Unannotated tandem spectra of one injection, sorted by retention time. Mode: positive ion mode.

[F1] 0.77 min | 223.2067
<x>91.0478 97.1089 113.1012 131.1139 138.0403 149.0198 163.1140 167.1427 177.0579 192.1104 193.2080 195.0627 200.9353 204.0681 205.1315 205.1952 207.1379 223.2066</x>
<rel_int>59 62 42 72 41 53 46 49 63 52 51 45 85 55 44 41 167 999</rel_int>

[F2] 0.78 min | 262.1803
<x>125.1279 141.9753 144.0059 164.8815 167.0029 179.8821 185.0215 203.0650 223.0413 225.8669 232.1453 232.9392 238.0934 238.9862 250.9241 255.9496 257.0403 258.9344</x>
<rel_int>595 627 861 574 595 574 999 701 606 574 574 691 606 670 627 574 744 766</rel_int>

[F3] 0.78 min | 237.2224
<x>84.9609 99.9880 100.9846 106.0385 111.0867 113.9697 145.0224 166.0773 167.0558 191.1022 194.0528 209.0340 213.0936 214.9881 230.9151 230.9664 232.0047 237.2233</x>
<rel_int>336 202 295 227 208 199 218 288 195 195 208 291 192 211 221 340 230 999</rel_int>

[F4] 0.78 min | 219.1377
<x>105.0328 124.9958 139.0418 143.0504 153.0024 158.9283 165.0892 176.9436 177.0083 177.1217 184.1296 188.0521 190.0160 193.0046 201.1311 201.9251 213.0204 219.1379</x>
<rel_int>189 207 181 204 196 218 270 270 192 240 300 240 192 248 252 285 229 999</rel_int>

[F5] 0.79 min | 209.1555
<x>105.0298 105.9611 106.8773 111.0812 120.9840 143.9938 145.0082 149.9491 166.9657 167.0625 167.9563 169.9567 181.0396 186.9798 187.0047 204.2095 209.1538</x>
<rel_int>113 83 53 124 148 141 141 133 139 41 186 79 186 75 60 39 999</rel_int>

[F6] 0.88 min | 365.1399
<x>99.1208 248.0104 295.0715 303.1011 339.2162 365.1349</x>
<rel_int>51 69 45 87 87 999</rel_int>

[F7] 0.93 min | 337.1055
<x>318.9250 337.1032</x>
<rel_int>61 999</rel_int>

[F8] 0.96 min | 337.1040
<x>125.1356 297.1624 335.1501 337.0995</x>
<rel_int>44 50 20 999</rel_int>

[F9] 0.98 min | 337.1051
<x>208.7330 303.3023 337.1007</x>
<rel_int>34 78 999</rel_int>

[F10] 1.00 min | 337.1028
<x>190.0337 337.1036</x>
<rel_int>23 999</rel_int>

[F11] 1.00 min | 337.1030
<x>137.9741 337.1042</x>
<rel_int>87 999</rel_int>

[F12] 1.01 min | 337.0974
<x>270.9198 298.0689 335.1415</x>
<rel_int>615 845 999</rel_int>

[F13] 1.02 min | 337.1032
<x>337.0199 337.1039</x>
<rel_int>129 999</rel_int>

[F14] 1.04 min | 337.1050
<x>336.9700 337.0041 337.1019 337.3190</x>
<rel_int>105 73 999 41</rel_int>

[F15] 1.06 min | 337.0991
<x>337.0577 337.1065</x>
<rel_int>242 999</rel_int>

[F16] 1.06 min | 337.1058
<x>337.0599 337.1019</x>
<rel_int>315 999</rel_int>

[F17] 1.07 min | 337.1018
<x>275.0637</x>
<rel_int>999</rel_int>

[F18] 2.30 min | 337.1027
<x>336.9907 337.0204 337.0708 337.1003 337.1566</x>
<rel_int>146 149 79 999 41</rel_int>

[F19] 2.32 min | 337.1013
<x>337.0706 337.1063 337.5482</x>
<rel_int>250 999 83</rel_int>

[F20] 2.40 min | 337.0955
<x>250.0620</x>
<rel_int>999</rel_int>

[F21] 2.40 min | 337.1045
<x>332.3953 337.1019</x>
<rel_int>65 999</rel_int>

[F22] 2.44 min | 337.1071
<x>336.5782 337.0690 337.1049</x>
<rel_int>36 535 999</rel_int>

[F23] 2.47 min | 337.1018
<x>337.0572 337.1045 337.1871 337.3601</x>
<rel_int>86 999 23 40</rel_int>

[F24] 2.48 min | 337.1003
<x>307.3834 337.1014</x>
<rel_int>35 999</rel_int>

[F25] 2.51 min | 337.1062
<x>336.9969 337.0479 337.1075</x>
<rel_int>86 190 999</rel_int>

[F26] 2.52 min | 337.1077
<x>175.0666 337.1028</x>
<rel_int>109 999</rel_int>

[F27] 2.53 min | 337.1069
<x>266.9159 337.1117</x>
<rel_int>59 999</rel_int>

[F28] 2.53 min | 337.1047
<x>237.1827 337.1056</x>
<rel_int>57 999</rel_int>

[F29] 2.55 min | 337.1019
<x>337.0312 337.1046</x>
<rel_int>107 999</rel_int>

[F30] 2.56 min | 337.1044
<x>336.8910 337.0079 337.0354 337.1006 337.3135</x>
<rel_int>56 139 87 999 39</rel_int>

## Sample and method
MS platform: maXis
Run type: blank
Method: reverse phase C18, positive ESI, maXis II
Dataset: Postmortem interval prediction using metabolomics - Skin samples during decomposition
